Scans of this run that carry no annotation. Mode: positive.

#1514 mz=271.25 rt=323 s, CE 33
mz=118.98 int=22 | mz=147.24 int=30 | mz=159.06 int=21 | mz=160.96 int=31 | mz=163.04 int=21 | mz=173.09 int=28 | mz=175.13 int=24 | mz=177.20 int=36 | mz=187.13 int=55 | mz=189.18 int=24 | mz=201.14 int=61 | mz=215.18 int=100 | mz=229.15 int=49 | mz=243.32 int=20

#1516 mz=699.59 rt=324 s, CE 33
mz=347.26 int=2 | mz=365.08 int=5 | mz=421.22 int=3 | mz=537.52 int=100 | mz=538.58 int=26

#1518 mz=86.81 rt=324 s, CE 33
mz=54.92 int=1 | mz=56.98 int=1 | mz=57.97 int=1 | mz=68.98 int=1 | mz=69.89 int=1 | mz=86.82 int=100

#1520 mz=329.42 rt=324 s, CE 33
mz=273.05 int=2 | mz=311.31 int=100 | mz=312.42 int=16

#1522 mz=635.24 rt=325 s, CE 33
mz=329.34 int=100 | mz=616.62 int=3 | mz=617.70 int=3

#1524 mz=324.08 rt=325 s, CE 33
mz=100.02 int=29 | mz=113.07 int=7 | mz=221.32 int=10 | mz=239.21 int=13 | mz=244.17 int=9 | mz=262.34 int=9 | mz=280.24 int=8 | mz=287.35 int=32 | mz=288.27 int=17 | mz=291.29 int=14 | mz=295.10 int=7 | mz=305.34 int=54 | mz=306.40 int=100 | mz=307.48 int=24

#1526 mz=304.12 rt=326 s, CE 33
mz=199.12 int=19 | mz=286.86 int=100

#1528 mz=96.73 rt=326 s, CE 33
mz=95.80 int=100 | mz=96.85 int=17

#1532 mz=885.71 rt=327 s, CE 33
mz=547.50 int=55 | mz=548.44 int=16 | mz=575.45 int=4 | mz=579.57 int=5 | mz=606.57 int=5 | mz=607.48 int=100 | mz=608.47 int=29 | mz=857.76 int=17 | mz=858.80 int=9

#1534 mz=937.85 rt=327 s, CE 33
mz=405.15 int=2 | mz=497.40 int=4 | mz=519.54 int=6 | mz=659.59 int=62 | mz=660.62 int=16 | mz=681.49 int=100 | mz=682.50 int=27 | mz=775.63 int=10 | mz=776.76 int=6

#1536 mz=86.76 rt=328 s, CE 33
mz=86.00 int=9 | mz=86.93 int=100

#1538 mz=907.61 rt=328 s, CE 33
mz=286.97 int=2 | mz=553.41 int=100 | mz=554.42 int=30 | mz=597.14 int=2 | mz=628.42 int=2 | mz=629.35 int=18 | mz=630.38 int=5

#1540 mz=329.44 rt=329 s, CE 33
mz=187.03 int=15 | mz=239.11 int=5 | mz=269.22 int=7 | mz=282.40 int=15 | mz=283.27 int=4 | mz=292.15 int=2 | mz=293.20 int=2 | mz=297.12 int=4 | mz=310.64 int=29 | mz=311.31 int=100 | mz=312.22 int=13

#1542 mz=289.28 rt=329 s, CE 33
mz=123.06 int=3 | mz=133.06 int=5 | mz=135.11 int=5 | mz=147.06 int=3 | mz=161.17 int=4 | mz=179.11 int=4 | mz=201.35 int=3 | mz=205.27 int=4 | mz=215.14 int=8 | mz=229.28 int=4 | mz=231.21 int=19 | mz=233.29 int=4 | mz=245.18 int=10 | mz=271.27 int=100

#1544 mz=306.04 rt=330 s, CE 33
mz=123.10 int=3 | mz=159.18 int=3 | mz=177.12 int=2 | mz=179.28 int=7 | mz=201.13 int=3 | mz=205.25 int=9 | mz=215.25 int=16 | mz=231.10 int=8 | mz=233.17 int=22 | mz=261.12 int=3 | mz=271.24 int=56 | mz=287.81 int=16 | mz=288.55 int=12 | mz=289.32 int=100

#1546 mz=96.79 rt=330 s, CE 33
mz=96.01 int=100 | mz=96.90 int=16

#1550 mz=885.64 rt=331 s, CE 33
mz=547.47 int=53 | mz=548.47 int=15 | mz=575.47 int=3 | mz=579.58 int=4 | mz=607.48 int=100 | mz=608.51 int=23 | mz=857.84 int=16 | mz=858.91 int=7

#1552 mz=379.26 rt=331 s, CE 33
mz=250.05 int=85 | mz=361.83 int=100

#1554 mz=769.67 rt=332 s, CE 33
mz=491.44 int=100 | mz=492.37 int=22 | mz=519.52 int=45 | mz=520.50 int=9

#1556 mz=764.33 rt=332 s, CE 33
mz=307.22 int=3 | mz=335.33 int=5 | mz=475.68 int=2 | mz=493.57 int=5 | mz=567.62 int=17 | mz=585.57 int=100 | mz=729.59 int=5

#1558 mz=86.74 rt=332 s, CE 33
mz=85.96 int=8 | mz=86.92 int=100

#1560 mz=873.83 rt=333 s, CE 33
mz=533.45 int=46 | mz=534.51 int=20 | mz=535.55 int=4 | mz=561.32 int=2 | mz=592.48 int=13 | mz=593.49 int=100 | mz=594.47 int=39 | mz=595.50 int=8

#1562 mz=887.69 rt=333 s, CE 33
mz=547.45 int=43 | mz=548.47 int=17 | mz=549.44 int=4 | mz=575.39 int=3 | mz=579.46 int=3 | mz=607.32 int=100 | mz=608.38 int=37 | mz=609.44 int=12 | mz=857.83 int=15 | mz=858.86 int=8 | mz=859.84 int=2

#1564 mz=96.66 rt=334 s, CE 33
mz=95.94 int=100 | mz=96.92 int=14

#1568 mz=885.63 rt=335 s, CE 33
mz=547.46 int=52 | mz=548.52 int=15 | mz=575.43 int=2 | mz=579.52 int=5 | mz=607.46 int=100 | mz=608.46 int=27 | mz=857.82 int=14 | mz=858.88 int=7

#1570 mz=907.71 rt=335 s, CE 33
mz=553.37 int=100 | mz=554.38 int=28 | mz=628.39 int=3 | mz=629.49 int=18 | mz=630.48 int=4

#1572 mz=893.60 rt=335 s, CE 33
mz=539.46 int=100 | mz=540.45 int=26 | mz=614.34 int=2 | mz=615.40 int=8

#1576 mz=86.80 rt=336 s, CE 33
mz=68.96 int=1 | mz=86.83 int=100

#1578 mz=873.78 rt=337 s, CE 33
mz=533.43 int=47 | mz=534.43 int=20 | mz=535.47 int=3 | mz=561.40 int=3 | mz=592.48 int=17 | mz=593.43 int=100 | mz=594.46 int=41 | mz=595.41 int=9

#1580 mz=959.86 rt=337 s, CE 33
mz=519.50 int=7 | mz=681.57 int=100 | mz=682.54 int=27 | mz=797.69 int=5 | mz=798.66 int=3

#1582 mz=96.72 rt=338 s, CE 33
mz=95.86 int=100 | mz=97.00 int=15

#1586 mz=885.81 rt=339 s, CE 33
mz=547.41 int=50 | mz=548.37 int=16 | mz=575.42 int=3 | mz=579.37 int=5 | mz=607.38 int=100 | mz=608.43 int=25 | mz=857.69 int=14 | mz=858.74 int=8

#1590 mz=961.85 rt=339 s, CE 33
mz=519.51 int=5 | mz=520.45 int=3 | mz=681.62 int=100 | mz=682.56 int=52 | mz=683.60 int=13 | mz=684.57 int=2 | mz=797.75 int=5 | mz=798.74 int=4

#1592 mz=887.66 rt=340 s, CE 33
mz=547.52 int=44 | mz=548.54 int=17 | mz=549.58 int=3 | mz=575.44 int=3 | mz=579.61 int=2 | mz=591.40 int=6 | mz=607.47 int=100 | mz=608.48 int=35 | mz=609.50 int=12 | mz=857.88 int=14 | mz=858.85 int=7

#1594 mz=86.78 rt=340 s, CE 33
mz=85.98 int=7 | mz=86.92 int=100

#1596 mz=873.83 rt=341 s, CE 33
mz=533.43 int=45 | mz=534.41 int=20 | mz=535.47 int=4 | mz=592.42 int=14 | mz=593.45 int=100 | mz=594.43 int=39 | mz=595.43 int=8

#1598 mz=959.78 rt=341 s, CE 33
mz=519.50 int=9 | mz=681.57 int=100 | mz=682.58 int=29 | mz=797.76 int=6 | mz=798.82 int=2

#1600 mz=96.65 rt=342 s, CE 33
mz=94.88 int=1 | mz=96.90 int=100

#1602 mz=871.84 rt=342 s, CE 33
mz=533.45 int=61 | mz=534.47 int=17 | mz=561.44 int=2 | mz=592.67 int=22 | mz=593.59 int=100 | mz=594.54 int=29

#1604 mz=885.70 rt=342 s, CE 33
mz=283.17 int=3 | mz=547.43 int=53 | mz=548.48 int=14 | mz=575.54 int=3 | mz=579.51 int=4 | mz=607.35 int=100 | mz=608.45 int=24 | mz=857.80 int=16 | mz=858.78 int=7

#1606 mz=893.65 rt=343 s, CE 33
mz=539.47 int=100 | mz=540.47 int=28 | mz=614.53 int=3 | mz=615.37 int=8

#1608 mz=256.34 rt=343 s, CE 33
mz=82.96 int=8 | mz=87.93 int=100 | mz=96.95 int=7 | mz=99.96 int=7 | mz=101.93 int=91 | mz=106.86 int=7 | mz=115.96 int=51 | mz=130.05 int=20 | mz=144.08 int=16 | mz=158.01 int=15 | mz=172.16 int=19 | mz=186.15 int=20 | mz=200.22 int=18 | mz=214.32 int=11

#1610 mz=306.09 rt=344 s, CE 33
mz=111.07 int=2 | mz=123.06 int=3 | mz=159.14 int=3 | mz=179.21 int=5 | mz=205.27 int=7 | mz=215.22 int=15 | mz=231.26 int=5 | mz=233.21 int=22 | mz=261.24 int=4 | mz=270.76 int=4 | mz=271.37 int=38 | mz=287.46 int=4 | mz=288.09 int=9 | mz=289.32 int=100

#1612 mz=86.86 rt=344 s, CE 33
mz=86.01 int=8 | mz=86.96 int=100

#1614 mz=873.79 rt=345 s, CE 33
mz=533.55 int=46 | mz=534.51 int=19 | mz=535.57 int=4 | mz=592.49 int=12 | mz=593.51 int=100 | mz=594.49 int=36 | mz=595.51 int=9

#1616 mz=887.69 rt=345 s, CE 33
mz=283.11 int=7 | mz=531.42 int=6 | mz=547.45 int=41 | mz=548.53 int=17 | mz=591.36 int=85 | mz=592.42 int=9 | mz=607.45 int=100 | mz=608.51 int=40 | mz=609.52 int=45 | mz=610.60 int=7 | mz=825.79 int=5 | mz=857.80 int=15 | mz=858.80 int=9 | mz=869.61 int=21

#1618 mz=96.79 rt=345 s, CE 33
mz=79.09 int=1 | mz=96.93 int=100

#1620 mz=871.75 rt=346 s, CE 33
mz=533.48 int=60 | mz=534.52 int=18 | mz=561.51 int=2 | mz=592.68 int=25 | mz=593.56 int=100 | mz=594.51 int=29

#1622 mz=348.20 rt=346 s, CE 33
mz=331.19 int=100

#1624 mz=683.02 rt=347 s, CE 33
mz=251.98 int=11 | mz=371.28 int=9 | mz=416.46 int=11 | mz=452.68 int=4 | mz=519.71 int=4 | mz=607.56 int=3 | mz=608.95 int=4 | mz=622.79 int=13 | mz=623.76 int=12 | mz=650.67 int=10 | mz=651.82 int=7 | mz=665.32 int=11 | mz=667.62 int=100 | mz=668.48 int=54

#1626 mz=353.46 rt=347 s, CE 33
mz=220.19 int=17 | mz=226.95 int=38 | mz=240.89 int=9 | mz=261.89 int=8 | mz=271.08 int=19 | mz=317.52 int=11 | mz=320.51 int=22 | mz=335.31 int=100 | mz=336.21 int=26

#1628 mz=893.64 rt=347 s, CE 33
mz=539.42 int=100 | mz=540.43 int=27 | mz=614.23 int=2 | mz=615.29 int=8

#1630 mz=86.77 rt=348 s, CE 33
mz=54.96 int=1 | mz=56.93 int=1 | mz=70.06 int=1 | mz=86.83 int=100

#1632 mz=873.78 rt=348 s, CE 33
mz=533.45 int=45 | mz=534.49 int=17 | mz=535.47 int=4 | mz=561.33 int=2 | mz=592.42 int=13 | mz=593.45 int=100 | mz=594.47 int=37 | mz=595.48 int=9

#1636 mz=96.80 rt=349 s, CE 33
mz=95.83 int=100 | mz=96.98 int=21

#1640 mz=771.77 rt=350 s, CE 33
mz=491.53 int=3 | mz=493.50 int=100 | mz=494.46 int=18 | mz=519.49 int=43 | mz=520.50 int=10

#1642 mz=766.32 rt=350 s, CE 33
mz=309.45 int=4 | mz=335.44 int=6 | mz=495.59 int=2 | mz=569.55 int=17 | mz=587.68 int=100 | mz=731.56 int=5

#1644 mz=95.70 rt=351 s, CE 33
mz=95.04 int=20 | mz=95.99 int=100

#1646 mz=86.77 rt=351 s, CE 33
mz=86.13 int=7 | mz=86.97 int=100

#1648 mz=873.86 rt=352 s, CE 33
mz=533.51 int=49 | mz=534.52 int=19 | mz=535.53 int=4 | mz=592.69 int=23 | mz=593.50 int=100 | mz=594.44 int=39 | mz=595.45 int=9

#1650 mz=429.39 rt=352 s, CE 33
mz=136.96 int=5 | mz=149.02 int=6 | mz=163.10 int=16 | mz=164.99 int=100 | mz=165.99 int=4 | mz=175.11 int=9 | mz=177.14 int=5 | mz=191.23 int=6 | mz=201.14 int=5 | mz=205.20 int=22 | mz=219.19 int=8 | mz=233.18 int=6 | mz=401.47 int=17 | mz=411.41 int=18

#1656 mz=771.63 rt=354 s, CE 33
mz=491.38 int=100 | mz=492.45 int=22 | mz=493.43 int=70 | mz=494.53 int=12 | mz=519.42 int=30 | mz=520.35 int=7 | mz=521.46 int=40 | mz=522.42 int=13 | mz=577.71 int=2

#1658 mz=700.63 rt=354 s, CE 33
mz=357.40 int=7 | mz=429.36 int=19 | mz=430.43 int=4 | mz=681.39 int=6 | mz=683.37 int=100

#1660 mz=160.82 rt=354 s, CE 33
mz=90.81 int=8 | mz=91.81 int=5 | mz=106.96 int=3 | mz=116.97 int=2 | mz=127.95 int=7 | mz=128.95 int=100 | mz=131.97 int=3 | mz=132.85 int=3 | mz=142.04 int=3 | mz=143.00 int=14 | mz=143.99 int=16 | mz=161.10 int=7

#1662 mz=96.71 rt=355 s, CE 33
mz=95.81 int=100 | mz=96.86 int=18

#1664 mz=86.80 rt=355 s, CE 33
mz=54.94 int=1 | mz=86.86 int=100

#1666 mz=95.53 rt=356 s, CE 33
mz=60.92 int=1 | mz=95.81 int=100

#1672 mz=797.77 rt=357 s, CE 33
mz=519.48 int=100 | mz=520.48 int=25

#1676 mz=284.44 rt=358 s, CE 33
mz=87.97 int=89 | mz=101.98 int=100 | mz=116.00 int=52 | mz=121.13 int=12 | mz=130.03 int=25 | mz=144.10 int=22 | mz=158.05 int=18 | mz=172.30 int=21 | mz=186.21 int=38 | mz=200.30 int=32 | mz=214.15 int=35 | mz=228.24 int=39 | mz=242.36 int=15 | mz=266.54 int=11

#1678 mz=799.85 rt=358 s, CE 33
mz=519.56 int=62 | mz=520.57 int=100 | mz=521.53 int=18

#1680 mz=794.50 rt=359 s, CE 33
mz=333.33 int=2 | mz=335.38 int=5 | mz=336.34 int=4 | mz=337.31 int=3 | mz=595.69 int=6 | mz=596.76 int=12 | mz=613.61 int=58 | mz=614.60 int=100 | mz=757.61 int=4 | mz=758.59 int=5

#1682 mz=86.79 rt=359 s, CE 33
mz=86.08 int=5 | mz=86.92 int=100

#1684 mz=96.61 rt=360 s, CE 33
mz=95.90 int=100 | mz=96.95 int=29

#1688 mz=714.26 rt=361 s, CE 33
mz=516.47 int=4 | mz=534.58 int=22 | mz=552.06 int=3 | mz=645.52 int=2 | mz=682.23 int=3 | mz=684.50 int=2 | mz=688.85 int=5 | mz=694.97 int=2 | mz=696.49 int=100 | mz=697.35 int=2

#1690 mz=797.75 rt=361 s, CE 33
mz=519.39 int=100 | mz=520.41 int=23

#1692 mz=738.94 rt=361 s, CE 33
mz=450.41 int=7 | mz=482.42 int=57 | mz=483.48 int=100 | mz=484.41 int=21 | mz=493.53 int=12 | mz=510.41 int=8 | mz=511.47 int=15 | mz=556.51 int=9 | mz=557.65 int=44 | mz=558.67 int=7 | mz=574.85 int=13 | mz=575.75 int=32 | mz=719.82 int=39 | mz=720.77 int=15

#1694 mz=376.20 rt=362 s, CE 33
mz=341.49 int=2 | mz=359.23 int=100

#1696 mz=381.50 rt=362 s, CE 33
mz=254.39 int=26 | mz=312.79 int=68 | mz=363.05 int=100

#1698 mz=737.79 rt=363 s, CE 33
mz=449.53 int=5 | mz=482.43 int=100 | mz=483.53 int=24 | mz=484.51 int=6 | mz=492.50 int=7 | mz=493.59 int=3 | mz=510.43 int=10 | mz=511.47 int=3 | mz=556.68 int=28 | mz=557.68 int=8 | mz=574.64 int=29 | mz=575.74 int=7 | mz=718.70 int=32 | mz=719.76 int=14

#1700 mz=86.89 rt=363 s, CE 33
mz=54.94 int=1 | mz=69.01 int=1 | mz=69.90 int=1 | mz=86.82 int=100

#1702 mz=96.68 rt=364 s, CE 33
mz=95.90 int=100 | mz=96.94 int=32

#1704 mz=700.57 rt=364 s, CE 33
mz=357.53 int=3 | mz=429.37 int=6 | mz=683.38 int=100

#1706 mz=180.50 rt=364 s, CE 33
mz=133.03 int=26 | mz=134.00 int=41 | mz=135.12 int=9 | mz=147.95 int=3 | mz=148.87 int=6 | mz=161.14 int=2 | mz=162.95 int=100 | mz=166.11 int=3

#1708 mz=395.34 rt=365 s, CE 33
mz=152.90 int=100 | mz=264.14 int=5 | mz=264.91 int=28

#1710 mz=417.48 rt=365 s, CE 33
mz=174.80 int=23 | mz=191.29 int=8 | mz=193.20 int=7 | mz=253.71 int=7 | mz=279.08 int=8 | mz=305.27 int=100 | mz=306.34 int=14 | mz=349.05 int=7 | mz=350.07 int=7 | mz=384.50 int=6 | mz=385.31 int=11 | mz=386.40 int=7 | mz=398.61 int=29 | mz=399.50 int=29

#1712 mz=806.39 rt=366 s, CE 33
mz=497.49 int=98 | mz=520.49 int=54 | mz=522.60 int=67 | mz=523.57 int=47 | mz=524.56 int=92 | mz=525.69 int=51 | mz=549.65 int=100 | mz=550.69 int=52 | mz=551.75 int=40 | mz=577.63 int=40 | mz=737.88 int=61 | mz=758.63 int=46 | mz=774.21 int=42 | mz=787.73 int=43

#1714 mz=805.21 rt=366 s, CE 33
mz=520.39 int=100 | mz=524.60 int=58 | mz=616.11 int=22 | mz=619.46 int=22 | mz=641.97 int=48 | mz=709.81 int=24 | mz=716.70 int=22 | mz=736.64 int=41 | mz=758.62 int=24 | mz=760.05 int=28 | mz=785.97 int=23 | mz=787.24 int=38 | mz=788.15 int=25 | mz=791.64 int=21

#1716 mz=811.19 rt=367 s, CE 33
mz=416.45 int=4 | mz=417.46 int=100

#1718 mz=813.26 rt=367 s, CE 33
mz=417.34 int=100 | mz=418.38 int=22

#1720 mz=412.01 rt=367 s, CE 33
mz=173.25 int=24 | mz=221.31 int=25 | mz=285.28 int=39 | mz=301.28 int=100 | mz=340.33 int=35 | mz=352.52 int=54 | mz=355.36 int=24 | mz=379.66 int=30 | mz=381.13 int=21 | mz=383.38 int=29 | mz=385.15 int=23 | mz=394.17 int=21 | mz=397.39 int=47 | mz=398.30 int=31

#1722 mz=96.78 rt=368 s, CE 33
mz=68.02 int=1 | mz=78.97 int=2 | mz=96.95 int=100

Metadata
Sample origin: Nicotiana tabacum
This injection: strain: White Burley; material: leaf; method: LC-MS positive ion mode, Thermo LTQ
Data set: M-CMV infected Nicotiana tabacum
